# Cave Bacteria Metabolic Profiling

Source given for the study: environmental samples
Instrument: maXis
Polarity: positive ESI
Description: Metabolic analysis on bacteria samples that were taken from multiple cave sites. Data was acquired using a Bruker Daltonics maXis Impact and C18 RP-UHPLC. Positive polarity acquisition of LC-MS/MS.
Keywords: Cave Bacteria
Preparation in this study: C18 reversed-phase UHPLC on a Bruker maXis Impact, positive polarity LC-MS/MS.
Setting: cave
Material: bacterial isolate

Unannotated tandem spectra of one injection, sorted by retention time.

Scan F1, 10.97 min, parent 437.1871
big peaks (over 25%): 437.187
mid-size peaks (5 to 25%): 313.162, 131.000, 158.977, 184.983, 199.021, 155.026, 227.058, 263.101, 152.983, 265.952, 389.192, 197.153, 229.084, 241.068, 315.154, 141.025, 209.087, 267.104, 359.214, 365.210, 143.977

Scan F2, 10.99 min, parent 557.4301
big peaks (over 25%): 557.429
mid-size peaks (5 to 25%): 327.224, 555.533, 158.968, 508.451, 159.114, 113.076, 233.068, 301.209, 232.089, 145.100, 515.273, 205.006, 326.212, 315.167, 554.236, 241.071, 487.331, 321.233, 335.260
small peaks (up to 5%): 325.202, 329.985

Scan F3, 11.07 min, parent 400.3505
big peaks (over 25%): 400.347
mid-size peaks (5 to 25%): 299.186, 309.172, 343.215, 259.127, 172.133, 192.101, 187.021, 398.322, 178.992, 188.978, 142.011, 353.237, 180.100, 162.993, 128.972, 170.991, 191.971, 315.189, 245.171, 284.251, 173.007

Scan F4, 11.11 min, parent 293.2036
big peaks (over 25%): 115.961, 117.957, 229.953
mid-size peaks (5 to 25%): 119.952, 97.954, 158.961, 133.973, 150.096, 117.981, 211.939, 252.115, 111.052, 230.961, 133.931, 291.264, 75.947, 270.987, 133.060, 165.119, 195.958, 259.124, 134.970

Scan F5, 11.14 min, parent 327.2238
big peaks (over 25%): 327.224
mid-size peaks (5 to 25%): 325.209, 117.955, 243.880, 115.962, 234.898, 235.892, 232.851, 210.883, 220.864, 240.866, 285.298, 215.888, 233.901, 230.864, 193.871
small peaks (up to 5%): 228.890, 263.887, 217.887, 269.093, 272.068, 133.975

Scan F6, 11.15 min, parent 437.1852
big peaks (over 25%): 437.188
mid-size peaks (5 to 25%): 327.218, 175.005, 84.045, 199.000, 187.036, 202.057, 371.252, 325.200, 257.097, 105.073, 216.051, 331.113, 130.991, 189.001, 301.171, 253.068, 373.226, 159.086, 186.223, 201.035, 331.173

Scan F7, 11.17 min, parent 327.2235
big peaks (over 25%): 327.225
mid-size peaks (5 to 25%): 215.881, 243.878, 220.861, 325.210, 192.871, 233.895, 117.959, 210.880, 246.874, 228.892, 230.863, 174.985, 281.893, 252.910, 261.894, 116.974, 235.935, 244.882, 223.857, 158.963, 202.865

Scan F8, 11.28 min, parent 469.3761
big peaks (over 25%): 469.376
mid-size peaks (5 to 25%): 90.973, 466.340, 183.041, 339.173, 227.086, 430.320, 121.061, 292.843, 181.049, 337.118
small peaks (up to 5%): 300.164, 377.265, 378.285, 185.015, 191.066, 199.002, 200.030, 225.089, 277.204, 191.003, 221.149

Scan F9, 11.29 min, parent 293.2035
big peaks (over 25%): 115.962, 117.957, 119.953, 211.941
mid-size peaks (5 to 25%): 229.956, 291.200, 214.977, 197.022, 277.048, 137.091, 169.029, 224.982, 126.966, 235.111, 236.063, 95.085, 118.970, 137.129, 231.950, 291.247, 153.931, 199.072

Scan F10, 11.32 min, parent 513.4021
big peaks (over 25%): 513.403
mid-size peaks (5 to 25%): 283.258, 102.093, 217.045, 89.078, 177.117, 285.800, 366.836, 287.820
small peaks (up to 5%): 324.128, 439.802, 238.086, 343.223, 159.982, 204.914, 299.194, 465.387, 257.261, 315.222, 285.256, 430.225, 511.398

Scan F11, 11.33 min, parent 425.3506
big peaks (over 25%): 425.351
mid-size peaks (5 to 25%): 189.002, 199.020, 185.006, 187.041, 341.204, 184.979, 187.023, 213.042, 343.183, 259.133, 339.174, 361.198, 122.968, 100.953, 239.053, 219.039, 360.234, 342.216, 269.934, 192.004, 173.009

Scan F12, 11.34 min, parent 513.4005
big peaks (over 25%): 513.402
mid-size peaks (5 to 25%): 256.259, 431.256, 343.215, 283.256, 321.233, 347.246, 373.229, 291.789, 473.769, 227.014, 422.165, 174.085, 267.168, 457.215, 357.165, 509.251, 341.261, 374.228, 277.057, 416.953, 469.417

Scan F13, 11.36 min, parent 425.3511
big peaks (over 25%): 425.351
mid-size peaks (5 to 25%): 189.001, 118.966, 173.006, 121.098, 185.006, 101.073, 155.034, 117.957, 260.073, 341.191, 174.990, 199.020, 229.059, 85.954, 82.945, 261.063, 182.036, 145.970, 186.977, 187.015, 339.133

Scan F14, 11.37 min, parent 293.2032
big peaks (over 25%): 115.962, 117.957, 119.951
mid-size peaks (5 to 25%): 133.971, 126.963, 247.962, 98.958, 116.976, 118.963, 135.966, 171.081, 211.944, 159.108, 200.012, 223.978, 165.093, 124.117, 277.107, 149.986, 125.958, 155.080, 145.097

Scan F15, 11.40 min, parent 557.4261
big peaks (over 25%): 557.427
mid-size peaks (5 to 25%): 256.258, 421.267, 233.080, 417.148, 430.179, 261.108, 350.064, 366.181, 384.000, 512.355, 360.162, 365.170, 470.370, 293.179, 440.965, 159.989, 227.109, 381.046, 475.111, 96.918, 257.105

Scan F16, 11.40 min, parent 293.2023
big peaks (over 25%): 117.957, 115.961
mid-size peaks (5 to 25%): 229.953, 133.972, 167.992, 211.946, 185.968, 128.962, 119.952, 213.937, 76.932, 118.963, 121.062, 116.969, 96.947, 180.853, 122.079, 158.965, 149.016, 270.977, 249.956, 126.967

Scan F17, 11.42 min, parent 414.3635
big peaks (over 25%): 414.364
mid-size peaks (5 to 25%): 369.123, 255.136, 325.203, 73.957, 119.087, 285.135, 80.946, 324.195, 369.184, 183.181, 398.281, 172.982, 299.186, 331.187, 126.963, 189.016, 141.944, 247.172, 209.003, 223.059, 373.217

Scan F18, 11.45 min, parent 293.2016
big peaks (over 25%): 115.961, 117.957
mid-size peaks (5 to 25%): 133.972, 211.939, 229.954, 291.139, 231.947, 185.964, 119.954, 135.973, 280.188, 98.963, 127.956, 126.965, 90.978, 195.951, 139.071, 163.107, 249.035, 146.960, 247.976, 106.034

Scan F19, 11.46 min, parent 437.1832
big peaks (over 25%): 437.182
mid-size peaks (5 to 25%): 303.112, 213.037, 149.023, 215.051, 223.095, 189.013, 227.061, 105.029, 175.012, 301.225, 345.152, 173.000, 169.049, 173.131, 410.355, 184.979, 327.219, 140.992, 205.053, 167.034, 185.007

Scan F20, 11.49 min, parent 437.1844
big peaks (over 25%): 437.185
mid-size peaks (5 to 25%): 435.310, 393.157, 435.211, 242.281, 86.094, 182.053, 156.979, 126.964, 216.103, 225.131, 172.990, 255.079, 259.088, 169.040, 233.073, 296.155, 174.986, 397.144, 213.033, 176.988, 314.164

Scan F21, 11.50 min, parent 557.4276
big peaks (over 25%): 557.423
mid-size peaks (5 to 25%): 328.224, 250.182, 378.057, 513.404, 261.111, 287.146, 227.017, 266.996, 381.325, 337.186, 433.165, 257.239, 233.073, 275.029, 378.265, 490.185, 255.046, 390.061, 555.339, 136.039, 223.128

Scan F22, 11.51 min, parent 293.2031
big peaks (over 25%): 115.962, 117.957
mid-size peaks (5 to 25%): 211.943, 119.954, 133.973, 213.943, 247.961, 126.961, 231.946, 229.963, 139.076, 98.959, 183.118, 177.119, 191.173, 247.157, 176.073, 121.954, 197.960, 118.965, 135.974, 134.972

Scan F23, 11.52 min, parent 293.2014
big peaks (over 25%): 115.961, 117.957, 119.952, 229.951
mid-size peaks (5 to 25%): 213.934, 211.943, 133.975, 121.950, 135.965, 143.080, 94.940, 169.099, 120.082, 131.968, 98.958, 154.970, 193.151, 157.098, 136.080, 209.143, 291.157, 235.882

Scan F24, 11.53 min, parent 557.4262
big peaks (over 25%): 557.428
mid-size peaks (5 to 25%): 327.221, 161.100, 344.234, 470.223, 529.306, 114.950, 554.434, 231.050, 133.096, 217.082, 510.471, 311.278, 511.370, 205.988, 280.056, 465.330, 555.142, 321.171, 351.228, 354.286, 513.318

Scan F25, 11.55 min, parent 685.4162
big peaks (over 25%): 685.418
mid-size peaks (5 to 25%): 351.244
small peaks (up to 5%): 365.129, 320.206, 383.264, 276.236, 194.986, 249.132, 369.096, 495.408, 492.254, 405.225, 599.409, 217.038, 327.283, 507.004, 639.561, 387.227, 115.958, 233.067, 682.344, 158.965

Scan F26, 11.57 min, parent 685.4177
big peaks (over 25%): 685.418
small peaks (up to 5%): 665.547, 246.048, 190.886, 343.221, 344.210, 396.208, 669.291, 120.961, 385.258, 610.551, 203.045, 598.455, 683.406, 337.196, 383.169, 682.257, 211.094, 359.195, 461.090, 680.616, 373.097

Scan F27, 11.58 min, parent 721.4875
big peaks (over 25%): 685.419, 607.374, 551.316, 663.432, 495.254, 608.383
mid-size peaks (5 to 25%): 496.257, 552.316, 327.218, 664.445, 439.192, 440.195, 423.173, 441.226, 497.294, 276.157, 437.185, 486.147, 317.203, 261.206, 316.185, 255.059

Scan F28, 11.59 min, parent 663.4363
big peaks (over 25%): 495.254, 551.312, 607.376, 496.255, 661.437
mid-size peaks (5 to 25%): 552.313, 439.193, 608.378, 553.316, 663.436, 497.252, 355.986, 440.206, 178.125, 255.055, 133.082, 341.205, 551.465, 660.457, 384.127, 307.100, 551.194

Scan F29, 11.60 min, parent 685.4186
big peaks (over 25%): 685.418
small peaks (up to 5%): 683.538, 161.004, 359.162

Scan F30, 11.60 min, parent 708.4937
big peaks (over 25%): 551.315, 607.375, 663.436, 495.254, 496.256, 608.380, 552.317, 664.441
mid-size peaks (5 to 25%): 665.448, 439.191, 553.324, 609.379, 708.501, 373.220
small peaks (up to 5%): 440.196, 495.339, 497.268, 343.218, 427.177, 661.901, 664.761, 687.458

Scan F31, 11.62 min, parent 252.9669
big peaks (over 25%): 115.961, 117.956, 133.972
mid-size peaks (5 to 25%): 119.954, 116.966, 126.967, 171.021, 213.946, 119.843, 120.948, 134.953, 185.063, 107.049, 110.065, 156.048, 135.964, 156.168, 97.951, 125.955, 227.097, 195.083, 251.157

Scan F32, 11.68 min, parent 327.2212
big peaks (over 25%): 327.222
mid-size peaks (5 to 25%): 215.886, 233.895, 220.862, 204.853, 217.877, 230.855, 261.886, 117.957, 243.887, 228.886, 176.851, 212.876, 238.872, 222.856, 232.850, 251.904, 244.881, 325.204, 176.992
small peaks (up to 5%): 192.867, 235.885

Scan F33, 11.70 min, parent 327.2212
big peaks (over 25%): 327.221
mid-size peaks (5 to 25%): 233.896, 325.204, 215.884, 220.865, 217.880, 245.873, 192.872, 232.853, 222.860, 235.892, 126.969, 194.863, 228.888, 210.882, 243.878, 280.225
small peaks (up to 5%): 261.892, 117.979, 263.887, 211.880, 223.858

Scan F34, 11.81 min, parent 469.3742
big peaks (over 25%): 469.373
mid-size peaks (5 to 25%): 203.014
small peaks (up to 5%): 204.992, 466.523, 189.013, 90.974, 423.365, 407.183, 305.083, 245.076, 287.165, 181.013, 314.205, 401.233, 196.006, 221.127, 185.130, 285.164, 399.169, 190.990, 151.002, 174.977

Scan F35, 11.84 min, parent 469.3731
big peaks (over 25%): 469.374
mid-size peaks (5 to 25%): 199.013, 187.001, 466.532, 335.210, 432.026, 289.139, 117.961, 144.986, 153.026, 155.017, 198.992, 269.037, 133.994, 375.242, 208.962, 213.811, 204.055
small peaks (up to 5%): 164.034, 327.222, 228.831, 169.002

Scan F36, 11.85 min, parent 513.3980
big peaks (over 25%): 513.399
mid-size peaks (5 to 25%): 283.257, 345.195, 167.080, 274.264, 303.142
small peaks (up to 5%): 409.018, 445.046, 256.255, 301.197, 335.161, 365.157, 169.088, 183.094, 355.019, 132.098, 184.984, 266.161, 311.112, 446.049, 254.929, 343.215

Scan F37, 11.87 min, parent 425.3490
big peaks (over 25%): 425.350
mid-size peaks (5 to 25%): 170.989, 174.984, 173.003, 172.985, 185.005, 178.994, 223.094, 203.014, 412.346, 199.022, 187.024, 195.064, 177.982, 189.001, 321.723, 141.998, 201.011, 158.991, 174.011, 381.257, 155.005

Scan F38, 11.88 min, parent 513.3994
big peaks (over 25%): 513.400
mid-size peaks (5 to 25%): 343.213, 256.256, 311.298, 443.153, 511.436, 160.029, 232.114, 374.224, 284.265, 328.225, 124.086, 250.168, 264.972, 396.386, 445.143, 279.217, 287.061, 257.260, 341.105, 397.119, 235.165

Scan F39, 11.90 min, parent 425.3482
big peaks (over 25%): 425.347
mid-size peaks (5 to 25%): 185.002, 170.991, 153.022, 116.968, 199.001, 130.998, 157.008, 359.200, 343.211, 188.997, 176.986, 160.993, 195.062, 380.221, 243.053, 239.060, 181.045, 175.993, 211.076, 169.051, 150.969

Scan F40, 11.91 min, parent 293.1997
big peaks (over 25%): 115.961, 117.958
mid-size peaks (5 to 25%): 211.939, 133.971, 76.933, 119.953, 231.942, 135.006, 229.950, 116.967, 192.066, 150.108, 69.896, 133.102, 212.957, 199.856, 254.278, 191.204, 195.049, 135.978, 238.130, 108.080

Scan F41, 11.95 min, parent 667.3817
big peaks (over 25%): 667.388, 343.219
mid-size peaks (5 to 25%): 315.181, 429.153, 429.261, 497.279, 330.241, 665.381, 624.463, 410.357, 664.580, 458.292, 532.248, 128.959, 256.995, 371.242, 276.182, 326.043, 341.207, 424.183, 485.346, 612.899

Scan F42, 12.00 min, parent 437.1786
big peaks (over 25%): 437.179
mid-size peaks (5 to 25%): 327.211, 207.143, 231.030, 159.021, 249.162, 303.104, 273.092, 313.159, 257.144, 277.216, 371.239, 133.082, 174.999, 223.090, 118.968, 214.246, 257.093, 146.014, 303.192, 139.033, 255.067

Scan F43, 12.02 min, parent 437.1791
big peaks (over 25%): 437.180
mid-size peaks (5 to 25%): 327.217, 231.064, 313.154, 132.981, 226.093, 186.977, 367.323, 154.119, 174.983, 213.040, 266.163, 333.169, 158.956, 185.002, 315.150, 150.969, 223.081, 221.191, 301.171, 317.149, 181.052

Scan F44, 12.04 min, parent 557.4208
big peaks (over 25%): 557.421
mid-size peaks (5 to 25%): 554.317, 371.200, 387.213, 345.010, 201.027, 263.239, 327.209, 411.129, 231.097, 256.058, 212.015, 230.064, 397.156, 217.866, 393.189, 150.089, 329.057, 356.137, 398.091, 324.121, 329.241

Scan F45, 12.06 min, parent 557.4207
big peaks (over 25%): 557.421
mid-size peaks (5 to 25%): 255.045, 327.218, 327.005, 373.218, 233.072, 336.997, 181.049, 200.016, 277.162, 539.596, 389.187, 389.948, 252.114, 422.243, 282.080, 325.163, 343.206, 231.082, 288.040, 419.055, 334.968

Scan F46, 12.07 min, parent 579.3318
big peaks (over 25%): 579.331
mid-size peaks (5 to 25%): 373.216, 327.211, 184.041, 280.932, 343.229, 336.071, 532.004, 184.878, 325.156, 277.038, 301.220, 328.228, 360.819, 430.258, 251.133, 265.178, 327.371, 374.074, 411.134, 269.070, 302.115

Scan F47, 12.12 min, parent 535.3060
big peaks (over 25%): 535.306
mid-size peaks (5 to 25%): 301.203, 357.169, 140.045, 204.099, 240.883, 232.080, 371.209, 532.521, 294.918, 335.149, 271.809, 327.181, 281.202, 183.037, 220.078, 426.782, 331.166, 365.125, 341.235, 318.782, 189.008

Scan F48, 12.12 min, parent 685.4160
big peaks (over 25%): 685.413
mid-size peaks (5 to 25%): 233.073, 447.050, 441.182, 243.087, 682.474, 229.971, 175.063, 299.104, 643.418, 353.251, 683.357, 228.094, 643.080, 166.969, 290.111, 415.153, 437.170, 380.092, 381.278, 343.218, 302.213

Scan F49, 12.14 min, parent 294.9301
big peaks (over 25%): 115.961, 117.956, 119.952
mid-size peaks (5 to 25%): 211.942, 229.948, 247.957, 133.967, 111.080, 118.962, 133.989, 116.963, 254.283, 102.097, 158.954, 291.260, 91.050, 128.918, 135.961, 133.056, 126.962, 293.209, 128.956

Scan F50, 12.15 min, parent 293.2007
big peaks (over 25%): 115.960, 117.956
mid-size peaks (5 to 25%): 211.939, 116.969, 133.973, 229.951, 119.950, 213.935, 118.965, 291.262, 138.088, 148.075, 98.961, 193.155, 120.934, 135.965, 97.953, 76.944, 102.124, 137.856, 215.140, 125.954

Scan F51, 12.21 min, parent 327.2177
big peaks (over 25%): 327.218, 325.203
mid-size peaks (5 to 25%): 261.886, 115.960, 233.891, 243.878, 235.888, 230.858, 192.866, 256.884, 215.885, 220.862, 232.866, 217.877, 116.970, 210.876, 238.869, 203.860, 239.870, 194.863, 245.876, 158.988

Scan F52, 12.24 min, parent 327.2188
big peaks (over 25%): 327.220
mid-size peaks (5 to 25%): 243.875, 228.882, 325.204, 215.885, 233.894, 235.888, 245.874, 238.872, 240.864, 210.880, 174.984, 261.889, 222.866, 115.957, 232.849, 193.868, 263.882, 256.877, 192.868, 118.961, 212.872

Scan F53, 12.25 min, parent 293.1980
big peaks (over 25%): 117.956, 115.959, 229.947
mid-size peaks (5 to 25%): 119.955, 116.964, 133.971, 247.960, 135.965, 98.958, 125.958, 211.934, 176.966, 126.964, 118.959, 158.962, 173.093, 291.251, 213.947, 213.089, 221.975, 167.987, 231.157

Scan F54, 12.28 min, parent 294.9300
big peaks (over 25%): 115.960, 117.956
mid-size peaks (5 to 25%): 119.954, 229.948, 231.941, 116.965, 211.942, 118.962, 213.936, 143.969, 117.980, 95.099, 171.072, 88.107, 128.961, 97.947, 249.990, 90.974, 152.988, 96.960, 154.018, 238.875

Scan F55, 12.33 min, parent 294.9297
big peaks (over 25%): 115.961, 117.956, 211.940
mid-size peaks (5 to 25%): 119.952, 229.948, 126.964, 133.970, 118.964, 249.951, 116.974, 76.938, 147.958, 102.121, 125.956, 254.159, 187.073, 251.129, 127.952, 158.953, 221.143, 226.272, 167.097

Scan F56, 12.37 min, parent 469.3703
big peaks (over 25%): 469.370
mid-size peaks (5 to 25%): 466.520, 467.290, 422.246, 341.180, 165.017, 118.984, 283.113, 271.160, 272.035, 195.002, 335.140
small peaks (up to 5%): 467.523, 181.019, 334.792, 401.290, 173.009, 152.004, 205.008, 145.011, 181.046, 351.247

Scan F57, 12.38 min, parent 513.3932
big peaks (over 25%): 513.397
mid-size peaks (5 to 25%): 109.096, 256.256, 327.229, 199.990, 469.361, 333.263, 474.292, 188.020, 406.767, 119.001, 294.829, 343.217, 100.073, 346.192, 175.105, 115.965, 338.937
small peaks (up to 5%): 213.034, 231.256, 241.027, 399.095

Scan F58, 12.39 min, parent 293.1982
big peaks (over 25%): 115.960, 117.956
mid-size peaks (5 to 25%): 119.954, 116.966, 211.941, 229.949, 291.258, 247.961, 231.944, 138.034, 235.105, 193.119, 133.972, 94.943, 127.965, 247.204, 84.898, 158.981, 262.881, 119.083, 205.119, 130.996

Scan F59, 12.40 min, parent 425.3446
big peaks (over 25%): 425.343
mid-size peaks (5 to 25%): 198.995, 199.017, 190.994, 186.998, 174.986, 156.972, 167.033, 255.091, 185.004, 187.017, 213.022, 383.128, 183.031, 155.000, 186.978, 160.986, 288.319, 195.035, 173.005, 291.117, 209.071

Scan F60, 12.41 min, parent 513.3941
big peaks (over 25%): 513.394
mid-size peaks (5 to 25%): 343.205, 377.174, 284.258, 283.250, 347.201, 469.369, 299.988, 344.224, 212.138, 323.140, 377.410, 327.221, 259.152, 313.195, 349.212, 149.089, 273.078, 399.154, 375.135, 169.094, 228.228
